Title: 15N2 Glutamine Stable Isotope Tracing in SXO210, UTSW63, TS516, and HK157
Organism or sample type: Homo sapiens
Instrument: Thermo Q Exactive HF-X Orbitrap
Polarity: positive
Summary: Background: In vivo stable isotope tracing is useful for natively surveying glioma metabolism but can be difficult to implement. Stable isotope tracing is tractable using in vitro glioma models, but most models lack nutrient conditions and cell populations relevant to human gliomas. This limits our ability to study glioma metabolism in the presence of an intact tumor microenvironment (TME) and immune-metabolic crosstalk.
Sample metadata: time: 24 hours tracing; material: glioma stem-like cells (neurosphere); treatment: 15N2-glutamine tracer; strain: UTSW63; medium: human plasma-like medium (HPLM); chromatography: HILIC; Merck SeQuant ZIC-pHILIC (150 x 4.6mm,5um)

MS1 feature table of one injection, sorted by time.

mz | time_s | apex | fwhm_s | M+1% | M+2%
306.857 | 346 | 6.7e4 | 28 | - | -
356.854 | 346 | 2.7e4 | 11 | - | -
252.048 | 346 | 2.4e4 | 13 | - | -
74.108 | 346 | 2.4e4 | 11 | - | -
266.864 | 347 | 1.2e5 | 32 | - | -
75.100 | 347 | 5.3e4 | 12 | - | -
170.135 | 347 | 2.5e4 | 11 | - | -
160.096 | 347 | 1.9e4 | 11 | - | -
164.091 | 348 | 5.2e4 | 8 | - | -
211.995 | 348 | 4.2e4 | 6 | - | -
372.828 | 348 | 3.9e4 | 30 | - | -
146.081 | 348 | 3.2e4 | 11 | - | -
216.867 | 348 | 2.8e4 | 19 | - | -
202.891 | 348 | 2.4e4 | 7 | - | -
220.970 | 348 | 2.2e4 | 11 | - | -
170.118 | 348 | 1.9e4 | 8 | - | -
322.076 | 350 | 2.8e4 | 59 | - | -
304.898 | 350 | 2.0e4 | 9 | - | -
136.940 | 351 | 1.6e5 | 32 | - | -
372.099 | 351 | 3.0e4 | 30 | - | -
311.907 | 351 | 2.8e4 | 8 | - | -
117.066 | 351 | 2.4e4 | 11 | - | -
290.268 | 351 | 2.2e4 | 28 | - | -
144.959 | 351 | 2.1e4 | 9 | - | -
351.842 | 352 | 4.7e4 | 15 | - | -
139.122 | 352 | 4.4e4 | 8 | - | -
367.816 | 352 | 2.8e4 | 18 | - | -
192.039 | 352 | 2.7e4 | 9 | - | -
261.909 | 352 | 2.7e4 | 19 | - | -
391.834 | 352 | 2.4e4 | 39 | - | -
94.545 | 352 | 1.9e4 | 12 | - | -
72.081 | 353 | 3.0e4 | 15 | - | -
147.959 | 353 | 2.6e4 | 15 | - | -
136.112 | 353 | 2.4e4 | 30 | - | -
170.088 | 353 | 2.2e4 | 14 | - | -
153.090 | 353 | 2.2e4 | 19 | - | -
229.904 | 353 | 2.2e4 | 14 | - | -
248.148 | 354 | 1.3e5 | 8 | - | -
166.054 | 354 | 6.6e4 | 19 | - | -
205.943 | 354 | 5.1e4 | 11 | - | -
354.874 | 354 | 4.2e4 | 7 | - | -
370.847 | 354 | 4.0e4 | 9 | - | -
333.887 | 354 | 3.6e4 | 7 | - | -
118.064 | 354 | 2.8e4 | 9 | - | -
327.881 | 354 | 2.6e4 | 23 | - | -
188.175 | 354 | 2.5e4 | 12 | - | -
404.030 | 354 | 2.4e4 | 6 | - | -
375.861 | 354 | 2.2e4 | 16 | - | -
221.917 | 354 | 2.1e4 | 13 | - | -
208.917 | 355 | 1.4e5 | 7 | - | -
293.894 | 355 | 1.2e5 | 7 | - | -
309.868 | 355 | 9.9e4 | 7 | - | -
224.891 | 355 | 7.9e4 | 9 | - | -
163.933 | 355 | 6.6e4 | 12 | - | -
184.002 | 355 | 6.3e4 | 7 | - | -
277.921 | 355 | 5.5e4 | 6 | - | -
394.845 | 355 | 5.0e4 | 6 | - | -
330.855 | 355 | 4.9e4 | 9 | - | -
378.872 | 355 | 4.5e4 | 6 | - | -
168.025 | 355 | 4.3e4 | 8 | - | -
335.027 | 355 | 3.4e4 | 8 | - | -
399.859 | 355 | 3.2e4 | 5 | - | -
209.051 | 355 | 3.1e4 | 11 | - | -
240.865 | 355 | 3.0e4 | 7 | - | -
266.876 | 355 | 2.9e4 | 8 | - | -
225.029 | 355 | 2.7e4 | 7 | - | -
349.861 | 355 | 2.7e4 | 7 | - | -
229.961 | 355 | 2.7e4 | 16 | - | -
386.821 | 355 | 2.6e4 | 6 | - | -
179.063 | 355 | 2.1e4 | 20 | - | -
192.944 | 357 | 6.7e4 | 8 | - | -
141.912 | 357 | 5.2e4 | 13 | - | -
189.969 | 357 | 4.9e4 | 14 | - | -
225.042 | 357 | 4.7e4 | 13 | - | -
264.883 | 357 | 4.4e4 | 7 | - | -
415.832 | 357 | 4.4e4 | 6 | - | -
319.053 | 357 | 4.2e4 | 12 | - | -
325.842 | 357 | 4.1e4 | 6 | - | -
232.936 | 357 | 3.8e4 | 9 | - | -
290.920 | 357 | 3.5e4 | 7 | - | -
280.857 | 357 | 2.6e4 | 7 | - | -
420.005 | 357 | 2.6e4 | 11 | - | -
331.980 | 357 | 2.4e4 | 8 | - | -
178.035 | 357 | 2.3e4 | 15 | - | -
347.955 | 357 | 2.3e4 | 11 | - | -
274.946 | 357 | 2.1e4 | 7 | - | -
104.107 | 358 | 1.4e5 | 35 | - | -
248.910 | 358 | 6.7e4 | 9 | - | -
179.907 | 358 | 5.3e4 | 12 | - | -
314.881 | 358 | 3.5e4 | 13 | - | -
432.084 | 358 | 2.6e4 | 15 | - | -
253.923 | 358 | 2.3e4 | 16 | - | -
90.074 | 358 | 2.3e4 | 14 | - | -
170.170 | 358 | 2.1e4 | 11 | - | -
226.179 | 358 | 2.1e4 | 12 | - | -
407.808 | 358 | 2.0e4 | 19 | - | -
245.935 | 359 | 3.9e4 | 20 | - | -
335.868 | 359 | 2.8e4 | 23 | - | -
164.118 | 360 | 2.0e4 | 8 | - | -
101.107 | 361 | 9.2e4 | 27 | - | -
